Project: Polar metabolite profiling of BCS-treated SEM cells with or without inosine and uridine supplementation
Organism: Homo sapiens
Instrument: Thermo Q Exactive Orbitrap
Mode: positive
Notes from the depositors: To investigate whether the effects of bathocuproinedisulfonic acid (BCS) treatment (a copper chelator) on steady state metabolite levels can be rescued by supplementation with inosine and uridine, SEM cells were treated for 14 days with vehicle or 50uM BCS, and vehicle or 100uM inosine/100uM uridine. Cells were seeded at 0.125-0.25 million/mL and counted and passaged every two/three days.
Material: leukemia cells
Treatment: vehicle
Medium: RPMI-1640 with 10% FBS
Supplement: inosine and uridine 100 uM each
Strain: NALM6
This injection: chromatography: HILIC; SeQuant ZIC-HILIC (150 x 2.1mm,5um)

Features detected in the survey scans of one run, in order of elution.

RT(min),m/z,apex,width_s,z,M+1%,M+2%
3.78,174.107,9.5e4,25,-,-,-
3.80,121.084,4.6e5,29,-,-,-
3.80,111.081,3.8e5,25,-,-,-
3.80,413.788,3.4e5,22,-,-,-
3.80,158.117,2.4e5,46,-,-,-
3.80,140.079,2.0e5,26,-,-,-
3.80,127.039,1.6e5,22,-,-,-
3.80,172.141,1.4e5,23,-,-,-
3.82,217.140,1.4e5,34,-,-,-
3.82,422.336,1.4e5,23,-,-,-
3.82,175.116,1.0e5,15,-,-,-
3.84,146.117,2.2e5,28,-,-,-
3.84,413.768,1.4e5,13,-,-,-
3.84,87.623,1.4e5,6,-,-,-
3.84,368.264,1.0e5,6,-,-,-
3.84,794.567,1.0e5,16,-,-,-
3.86,87.510,1.1e5,15,-,-,-
3.86,215.102,9.1e4,7,-,-,-
3.88,83.060,5.8e5,9,-,-,-
3.88,158.090,2.4e5,24,-,-,-
3.88,767.538,1.3e5,33,-,-,-
3.88,171.103,1.3e5,20,-,-,-
3.88,804.486,1.0e5,18,-,-,-
3.90,270.060,4.0e5,31,-,-,-
3.90,90.108,2.7e5,8,-,-,-
3.90,91.054,1.8e5,56,-,-,-
3.90,820.620,1.1e5,15,-,-,-
3.90,247.088,1.0e5,13,-,-,-
3.92,413.775,4.8e5,14,1,20,-
3.92,118.065,2.5e5,33,-,-,-
3.92,174.076,2.1e5,24,-,-,-
3.92,103.054,1.1e5,25,-,-,-
3.92,152.107,9.6e4,16,-,-,-
3.94,414.236,4.2e5,18,-,-,-
3.94,830.539,1.2e5,14,-,-,-
3.94,742.537,8.7e4,13,-,-,-
3.95,175.144,3.9e5,24,-,-,-
3.95,255.043,3.9e5,8,-,-,-
3.95,131.049,1.5e5,24,-,-,-
3.95,87.623,1.4e5,26,-,-,-
3.95,436.932,1.3e5,9,-,-,-
3.95,90.217,1.3e5,53,-,-,-
3.95,90.547,1.1e5,9,-,-,-
3.95,527.661,1.0e5,11,-,-,-
3.95,778.572,9.2e4,13,-,-,-
3.95,868.508,9.0e4,18,-,-,-
3.95,229.154,8.9e4,7,-,-,-
3.95,228.232,7.7e4,9,-,-,-
3.97,83.060,6.7e5,6,-,-,-
3.97,414.059,1.7e5,23,-,-,-
3.97,216.087,1.4e5,31,-,-,-
3.97,129.066,1.2e5,17,-,-,-
3.97,88.112,1.1e5,6,-,-,-
3.97,702.539,1.1e5,18,-,-,-
3.97,368.264,9.8e4,10,-,-,-
3.97,461.207,7.7e4,13,-,-,-
3.99,562.058,1.2e5,16,-,-,-
3.99,199.116,1.1e5,30,-,-,-
3.99,368.425,1.0e5,17,-,-,-
3.99,496.303,9.2e4,8,-,-,-
4.01,195.076,4.5e5,24,-,-,-
4.01,844.434,3.1e5,136,-,-,-
4.01,869.942,1.4e5,64,-,-,-
4.01,776.555,1.1e5,25,-,-,-
4.01,152.047,1.1e5,14,-,-,-
4.01,754.570,9.4e4,26,-,-,-
4.01,174.128,7.8e4,13,-,-,-
4.01,294.115,7.3e4,16,-,-,-
4.03,730.571,1.1e5,12,-,-,-
4.03,731.540,9.3e4,13,-,-,-
4.05,254.124,3.6e5,18,-,-,-
4.05,443.273,1.5e5,37,-,-,-
4.05,241.170,1.4e5,17,-,-,-
4.05,160.043,1.1e5,20,-,-,-
4.05,213.160,1.1e5,43,-,-,-
4.05,252.108,8.5e4,17,-,-,-
4.05,253.128,8.4e4,10,-,-,-
4.05,216.196,7.4e4,7,-,-,-
4.07,335.105,1.3e5,16,-,-,-
4.07,183.076,9.8e4,16,-,-,-
4.07,353.324,9.8e4,8,-,-,-
4.07,328.110,9.4e4,14,-,-,-
4.07,215.139,9.3e4,7,-,-,-
4.07,477.308,8.9e4,16,-,-,-
4.07,194.117,7.0e4,12,-,-,-
4.09,111.055,1.4e5,12,-,-,-
4.09,219.097,9.4e4,29,-,-,-
4.09,123.092,8.8e4,13,-,-,-
4.09,781.459,8.2e4,8,-,-,-
4.11,92.110,8.9e5,6,-,-,-
4.11,350.326,1.1e5,14,-,-,-
4.11,298.186,7.8e4,16,-,-,-
4.13,132.065,1.0e5,36,-,-,-
4.13,371.314,8.5e4,15,-,-,-
4.15,141.138,3.0e5,13,-,-,-
4.15,128.034,9.4e4,10,-,-,-
4.15,149.071,7.2e4,11,-,-,-
4.17,201.087,4.4e5,37,-,-,-
4.17,157.061,1.6e5,63,-,-,-
4.17,806.568,1.1e5,16,-,-,-
